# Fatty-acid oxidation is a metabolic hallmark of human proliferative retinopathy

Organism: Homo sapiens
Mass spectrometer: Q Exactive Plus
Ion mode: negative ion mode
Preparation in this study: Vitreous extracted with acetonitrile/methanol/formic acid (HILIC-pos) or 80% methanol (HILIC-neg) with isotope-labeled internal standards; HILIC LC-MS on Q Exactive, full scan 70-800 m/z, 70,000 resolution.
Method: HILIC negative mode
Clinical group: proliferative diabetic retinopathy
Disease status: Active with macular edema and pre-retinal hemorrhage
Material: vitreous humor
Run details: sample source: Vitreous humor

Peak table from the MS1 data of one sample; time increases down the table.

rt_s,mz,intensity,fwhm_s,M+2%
302,194.979,1.7e5,13,-
302,271.031,1.5e5,4,-
302,163.061,1.3e5,2,-
303,187.973,7.5e5,47,-
303,295.068,1.2e5,1,-
303,108.996,1.6e6,1,-
303,130.087,1.7e5,13,-
303,195.058,1.4e5,4,-
303,141.011,7.9e5,10,-
303,175.035,3.5e5,6,-
303,301.096,2.5e5,14,-
304,108.996,1.5e6,3,-
304,351.094,3.5e5,14,-
304,71.014,1.6e5,3,-
304,383.120,1.7e5,11,-
305,212.066,3.6e5,21,-
305,175.036,3.3e5,7,-
305,175.054,1.5e5,7,-
305,87.009,1.3e6,6,-
306,76.970,1.0e6,1,-
307,330.998,1.3e5,7,-
307,215.033,2.0e5,11,-
307,142.023,1.2e5,3,-
307,328.985,1.3e5,5,-
307,108.996,1.5e6,4,-
307,212.089,1.5e5,25,-
308,98.972,1.3e6,3,-
308,141.012,4.3e5,2,-
308,117.001,2.9e5,28,-
310,87.009,1.6e6,3,-
310,71.014,1.3e5,2,-
311,127.001,1.6e6,3,-
311,195.050,1.1e6,18,-
311,287.043,5.5e5,15,-
311,198.990,2.5e5,12,-
311,189.969,2.2e5,11,-
311,488.287,2.2e5,15,-
311,487.284,1.4e5,5,-
311,142.999,2.1e5,12,-
311,76.970,1.1e6,8,-
312,78.966,4.8e5,13,-
312,246.940,3.3e5,135,-
312,227.076,1.4e5,6,-
312,497.276,1.2e5,2,-
312,174.013,2.2e5,18,-
312,71.014,1.3e5,2,-
312,255.016,5.5e5,17,-
312,97.976,3.6e5,14,-
312,127.001,1.5e6,3,-
312,141.011,6.0e5,8,-
312,212.065,4.0e5,87,-
312,175.035,2.7e5,6,-
312,100.969,1.6e5,10,-
312,172.950,1.3e5,3,-
312,103.040,1.2e5,6,-
313,146.046,2.1e5,5,-
313,167.013,2.1e5,2,-
313,141.013,4.8e5,2,-
313,212.067,3.5e5,21,-
313,135.030,2.6e5,27,-
313,274.060,1.9e5,8,-
313,156.001,1.4e5,1,-
313,156.997,9.5e5,15,-
313,158.993,1.2e5,4,-
314,110.992,4.9e5,12,-
314,190.965,2.7e5,10,-
314,234.975,1.3e5,6,-
314,177.949,2.3e5,9,-
314,175.953,7.3e5,14,-
314,178.946,2.7e5,8,-
314,271.006,1.5e5,4,-
314,108.996,1.5e6,2,-
314,76.970,1.2e6,3,-
314,255.233,3.6e5,171,-
314,99.971,2.4e5,8,-
315,197.032,1.1e6,6,-
315,168.019,5.1e5,7,-
315,249.024,2.4e5,6,-
315,132.030,1.5e5,3,-
315,335.050,2.1e5,5,-
315,71.014,1.4e5,1,-
316,189.003,2.8e5,5,-
316,204.971,1.5e5,24,-
316,124.015,2.2e5,7,-
317,167.027,2.3e5,7,-
317,182.032,1.2e5,4,-
317,127.001,1.5e6,2,-
317,539.323,1.3e5,9,-
318,76.970,1.2e6,2,-
318,175.051,2.2e5,3,-
318,249.977,1.2e5,7,-
318,108.996,1.4e6,3,-
318,167.014,1.6e5,3,-
319,141.026,1.6e5,13,-
319,212.061,1.3e5,6,-
320,76.970,1.1e6,1,-
320,141.011,4.7e5,8,-
320,249.038,2.4e5,29,-
320,175.050,2.3e5,4,-
320,127.001,1.4e6,6,-
320,156.013,9.1e5,292,-
320,514.302,4.7e5,58,-
320,159.114,2.5e5,17,-
320,175.035,2.2e5,8,-
321,108.996,1.3e6,2,-
321,141.012,4.2e5,4,-
321,119.017,7.4e5,3,-
321,105.019,3.5e5,18,-
321,299.081,2.7e5,37,-
321,172.965,1.2e5,3,-
323,175.050,2.5e5,9,-
324,320.997,1.5e5,25,-
324,515.304,1.3e5,16,-
324,108.996,1.5e6,4,-
324,98.972,9.8e5,2,-
324,119.017,7.1e5,4,-
324,247.041,5.2e5,50,-
324,101.024,2.0e5,22,-
324,175.037,2.2e5,1,-
325,175.051,2.3e5,9,-
325,76.970,1.3e6,3,-
325,127.001,1.2e6,3,-
325,175.036,2.1e5,22,-
326,98.972,7.9e5,10,-
326,141.011,4.7e5,10,-
327,177.040,1.1e6,55,-
327,119.017,7.6e5,2,-
327,286.046,1.2e5,8,-
328,119.017,6.9e5,5,-
328,525.343,1.7e5,68,-
328,450.276,1.3e5,14,-
329,135.030,2.4e5,4,-
330,172.950,1.2e5,6,-
330,127.001,1.1e6,6,-
330,76.970,1.4e6,2,-
332,132.996,2.4e5,37,-
332,212.089,1.4e5,20,-
333,108.996,1.5e6,3,-
333,254.961,5.1e5,181,-
333,599.381,1.7e5,7,-
333,175.050,2.2e5,13,-
333,172.966,1.3e5,10,-
333,120.425,1.2e5,78,-
334,432.265,1.2e5,17,-
335,172.950,1.2e5,5,-
335,76.970,1.2e6,3,-
335,175.051,2.2e5,9,-
335,172.965,1.4e5,4,-
336,141.012,3.6e5,2,-
336,156.997,3.3e5,4,-
336,196.984,1.4e5,2,-
336,127.001,9.6e5,3,-
337,155.947,3.8e5,38,-
337,108.996,1.4e6,3,-
338,254.020,1.2e5,2,-
339,76.970,1.3e6,7,-
339,119.017,6.1e5,6,-
339,141.011,3.9e5,8,-
339,127.001,1.0e6,2,-
339,238.994,1.8e5,45,-
340,156.997,2.9e5,2,-
340,108.996,1.3e6,6,-
340,127.001,9.5e5,2,-
340,71.014,1.2e5,6,-
341,172.965,1.3e5,10,-
342,155.002,1.6e6,80,-
342,156.997,2.9e5,2,-
342,155.947,3.8e5,45,-
342,141.011,3.5e5,10,-
342,476.339,1.7e5,105,-
343,127.001,9.9e5,4,-
343,158.989,4.1e5,74,-
343,119.035,1.9e5,41,-
343,76.970,1.0e6,2,-
344,175.036,2.0e5,13,-
345,475.307,1.3e5,18,-
345,108.996,1.4e6,3,-
345,157.994,2.5e5,70,-
345,156.997,2.7e5,2,-
346,76.970,1.1e6,2,-
347,99.006,1.6e6,3,-
347,127.001,9.8e5,3,-
347,175.037,1.4e5,3,-
347,172.965,1.4e5,13,-
347,212.061,1.2e5,3,-
347,155.002,1.7e6,3,-
347,76.970,1.4e6,5,-
348,90.986,1.8e5,8,-
348,130.087,1.7e5,33,-
348,96.976,1.4e6,1,-
349,96.976,1.5e6,3,-
350,127.001,8.5e5,3,-
350,101.024,1.8e5,11,-
350,99.006,1.5e6,3,-
351,76.970,1.2e6,2,-
351,108.996,1.1e6,1,-
351,114.980,1.3e5,21,-
351,87.009,1.7e6,2,-
351,105.019,4.6e5,30,-
352,175.051,2.0e5,10,-
